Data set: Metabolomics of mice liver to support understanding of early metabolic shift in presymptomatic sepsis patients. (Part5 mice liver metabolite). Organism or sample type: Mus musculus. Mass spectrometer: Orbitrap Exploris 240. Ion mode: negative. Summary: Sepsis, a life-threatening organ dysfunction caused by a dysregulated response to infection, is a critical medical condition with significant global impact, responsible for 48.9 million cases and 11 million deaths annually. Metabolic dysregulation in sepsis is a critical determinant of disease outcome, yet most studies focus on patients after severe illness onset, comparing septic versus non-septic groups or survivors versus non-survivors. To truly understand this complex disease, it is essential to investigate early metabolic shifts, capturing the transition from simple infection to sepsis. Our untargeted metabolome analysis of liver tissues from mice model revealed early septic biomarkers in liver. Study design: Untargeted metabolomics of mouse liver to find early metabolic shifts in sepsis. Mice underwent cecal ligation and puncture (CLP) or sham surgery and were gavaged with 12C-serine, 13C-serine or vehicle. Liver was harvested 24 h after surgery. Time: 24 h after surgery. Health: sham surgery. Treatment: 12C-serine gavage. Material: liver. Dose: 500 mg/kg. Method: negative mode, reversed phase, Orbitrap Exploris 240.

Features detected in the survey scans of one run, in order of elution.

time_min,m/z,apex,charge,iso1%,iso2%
2.12,420.916,1.2e5,1,32,-
2.12,262.087,7.7e4,-,-,-
2.12,392.886,7.0e4,1,27,-
2.12,535.829,5.9e4,-,-,-
2.12,241.974,5.4e4,-,-,-
2.13,256.911,5.7e4,-,-,-
2.13,189.957,5.4e4,-,-,-
2.13,172.947,5.4e4,-,-,-
2.13,482.103,4.8e4,-,-,-
2.15,223.918,1.6e5,-,-,-
2.15,233.947,1.3e5,-,-,-
2.15,262.909,8.3e4,-,-,-
2.15,334.880,7.2e4,1,19,31
2.15,179.928,7.0e4,-,-,-
2.15,259.910,5.6e4,-,-,-
2.15,225.915,5.1e4,-,-,-
2.16,244.130,3.1e5,1,11,-
2.16,379.877,6.8e4,1,15,40
2.16,422.896,6.1e4,-,-,-
2.16,369.848,5.5e4,-,-,-
2.17,228.099,8.4e4,-,-,-
2.18,201.957,1.0e5,-,-,-
2.18,157.968,6.7e4,-,-,-
2.20,173.093,8.8e4,-,-,-
2.21,341.984,1.8e5,1,11,64
2.21,352.013,1.1e5,-,-,-
2.21,362.042,9.5e4,-,-,-
2.22,102.949,2.6e5,-,-,-
2.26,123.902,1.3e5,-,-,-
2.28,100.934,3.3e5,-,-,-
2.28,133.907,9.2e4,-,-,-
2.28,102.934,7.3e4,-,-,-
2.28,119.907,6.7e4,-,-,-
2.33,396.012,3.4e5,-,-,-
2.33,148.044,2.7e5,-,-,-
2.33,282.937,2.2e5,-,-,-
2.33,451.905,1.7e5,1,26,-
2.33,272.909,1.7e5,-,-,-
2.33,293.975,1.6e5,-,-,-
2.33,274.906,1.4e5,-,-,-
2.33,360.953,1.3e5,-,-,-
2.33,248.976,1.3e5,-,-,-
2.33,614.838,1.0e5,1,28,-
2.33,301.982,9.9e4,-,-,-
2.33,308.885,9.6e4,-,-,-
2.33,326.964,9.4e4,1,20,-
2.33,310.882,9.0e4,-,-,-
2.33,170.833,8.3e4,-,-,-
2.33,273.917,8.0e4,-,-,-
2.33,284.934,7.9e4,-,-,-
2.33,336.992,7.3e4,-,-,-
2.33,406.959,7.3e4,-,-,-
2.33,290.987,7.1e4,-,-,-
2.33,350.925,6.2e4,-,-,-
2.33,338.972,5.7e4,-,-,-
2.33,238.948,5.4e4,-,-,-
2.33,168.836,5.1e4,-,-,-
2.33,439.904,4.8e4,-,-,-
2.35,134.865,3.7e5,-,-,-
2.35,155.874,3.1e5,-,-,-
2.35,162.839,3.0e5,-,-,-
2.35,160.842,2.9e5,-,-,-
2.35,102.949,2.5e5,-,-,-
2.35,157.872,2.2e5,-,-,-
2.35,136.863,1.4e5,-,-,-
2.35,126.881,1.3e5,-,-,-
2.35,283.946,1.0e5,-,-,-
2.35,164.836,8.9e4,-,-,-
2.35,128.878,8.6e4,-,-,-
2.35,187.861,7.8e4,-,-,-
2.35,183.848,6.9e4,-,-,-
2.35,339.838,5.1e4,-,-,-
2.35,159.869,4.9e4,-,-,-
2.35,344.866,4.8e4,-,-,-
2.35,410.901,4.7e4,-,-,-
2.36,134.988,8.7e4,-,-,-
2.39,102.934,6.9e4,-,-,-
2.39,285.874,4.8e4,-,-,-
2.41,235.076,1.1e5,-,-,-
2.41,295.903,6.0e4,-,-,-
2.41,115.004,5.4e4,-,-,-
2.41,305.932,5.3e4,-,-,-
2.47,111.020,1.2e5,-,-,-
2.47,136.910,1.1e5,-,-,-
2.47,256.955,8.0e4,-,-,-
2.47,231.871,6.9e4,-,-,-
2.47,187.861,5.4e4,-,-,-
2.47,326.830,5.3e4,-,-,-
2.47,265.851,4.7e4,-,-,-
2.48,258.182,2.3e5,1,15,-
2.48,229.874,2.0e5,-,-,-
2.49,219.845,2.1e5,-,-,-
2.50,111.020,3.7e5,-,-,-
2.51,123.878,1.1e5,-,-,-
2.53,129.867,1.5e5,-,-,-
2.53,143.884,1.0e5,-,-,-
2.53,199.805,5.7e4,-,-,-
2.53,217.083,5.0e4,-,-,-
2.54,129.936,3.0e5,-,-,-
2.54,463.794,4.5e4,1,29,-
2.55,102.934,6.3e4,-,-,-
2.56,102.949,2.7e5,1,4,-
2.56,656.715,7.3e4,-,-,-
2.58,226.901,6.9e4,-,-,-
2.59,123.902,1.9e5,-,-,-
2.61,244.963,1.3e5,-,-,-
2.61,373.890,6.6e4,1,19,40
2.61,340.945,4.8e4,-,-,-
2.63,228.968,3.8e5,1,7,-
2.63,309.989,3.4e5,-,-,-
2.63,292.871,2.8e5,1,6,14
2.63,381.943,2.2e5,-,-,-
2.63,256.894,1.7e5,-,-,-
2.63,227.960,1.7e5,-,-,-
2.63,208.910,1.6e5,-,-,-
2.63,210.958,1.4e5,-,-,-
2.63,262.015,1.4e5,-,-,-
2.63,383.940,1.3e5,-,-,-
2.63,234.934,1.3e5,-,-,-
2.63,275.906,1.2e5,-,-,-
2.63,210.907,1.2e5,-,-,-
2.63,312.911,1.1e5,-,-,-
2.63,311.883,1.1e5,-,-,-
2.63,220.936,1.1e5,-,-,-
2.63,348.888,1.1e5,-,-,-
2.63,256.963,1.0e5,-,-,-
2.63,250.905,1.0e5,-,-,-
2.63,385.891,9.3e4,1,16,-
2.63,260.934,8.6e4,-,-,-
2.63,244.004,8.0e4,-,-,-
2.63,330.916,8.0e4,-,-,-
2.63,313.880,6.0e4,-,-,-
2.63,302.900,5.7e4,-,-,-
2.63,350.885,5.7e4,-,-,-
2.63,286.882,5.4e4,-,-,-
2.63,270.911,5.1e4,-,-,-
2.63,268.963,4.6e4,-,-,-
2.64,217.931,2.1e5,-,-,-
2.64,290.010,1.3e5,-,-,-
2.64,253.909,1.2e5,-,-,-
2.64,219.928,7.9e4,-,-,-
2.64,322.940,7.6e4,-,-,-
2.64,255.906,7.2e4,-,-,-
2.64,344.887,4.6e4,-,-,-
2.65,257.819,8.8e4,-,-,-
2.66,221.842,1.4e5,-,-,-
2.66,197.808,1.2e5,-,-,-
2.66,255.822,1.0e5,-,-,-
2.66,195.811,1.0e5,-,-,-
2.66,304.145,6.5e4,-,-,-
2.66,267.146,6.3e4,-,-,-
2.70,133.907,1.0e5,-,-,-
2.71,148.879,1.0e5,-,-,-
2.74,100.934,3.4e5,-,-,-
2.74,189.871,1.5e5,-,-,-
2.74,102.934,7.2e4,-,-,-
2.77,267.146,1.1e5,1,16,-
2.77,220.909,7.3e4,-,-,-
2.84,102.949,2.6e5,-,-,-
2.85,320.961,5.4e4,-,-,-
2.86,291.920,1.6e5,1,6,-
2.86,310.932,1.4e5,-,-,-
2.86,365.942,1.0e5,-,-,-
2.86,285.931,9.4e4,-,-,-
2.86,323.903,8.2e4,-,-,-
2.86,325.900,7.4e4,-,-,-
2.86,295.959,6.3e4,-,-,-
2.91,102.933,7.2e4,-,-,-
2.96,263.071,1.5e5,-,-,-
2.97,144.923,2.5e5,-,-,-
2.97,85.947,1.7e5,-,-,-
2.97,119.908,1.6e5,-,-,-
2.97,101.934,1.2e5,-,-,-
2.97,99.926,9.1e4,-,-,-
2.97,115.921,9.0e4,-,-,-
2.97,134.895,6.9e4,-,-,-
2.97,163.897,6.4e4,-,-,-
2.97,130.936,5.7e4,-,-,-
2.97,98.939,4.6e4,-,-,-
2.97,121.904,4.5e4,-,-,-
2.99,133.907,1.0e5,-,-,-
3.04,102.949,2.6e5,-,-,-
3.05,102.934,6.5e4,-,-,-
3.05,344.031,6.3e4,-,-,-
3.09,100.934,2.7e5,-,-,-
3.09,311.974,1.4e5,-,-,-
3.09,332.031,1.3e5,1,11,-
3.09,322.003,1.3e5,-,-,-
3.09,313.971,8.3e4,-,-,-
3.14,355.125,4.9e4,-,-,-
3.16,102.949,2.6e5,1,4,-
3.16,317.937,1.2e5,-,-,-
3.17,319.934,8.7e4,-,-,-
3.17,102.933,8.1e4,-,-,-
3.17,327.966,6.4e4,-,-,-
3.21,240.872,5.8e4,-,-,-
3.21,285.853,5.4e4,-,-,-
3.22,116.928,3.3e5,-,-,-
3.22,144.923,3.2e5,1,4,-
3.22,163.847,2.5e5,-,-,-
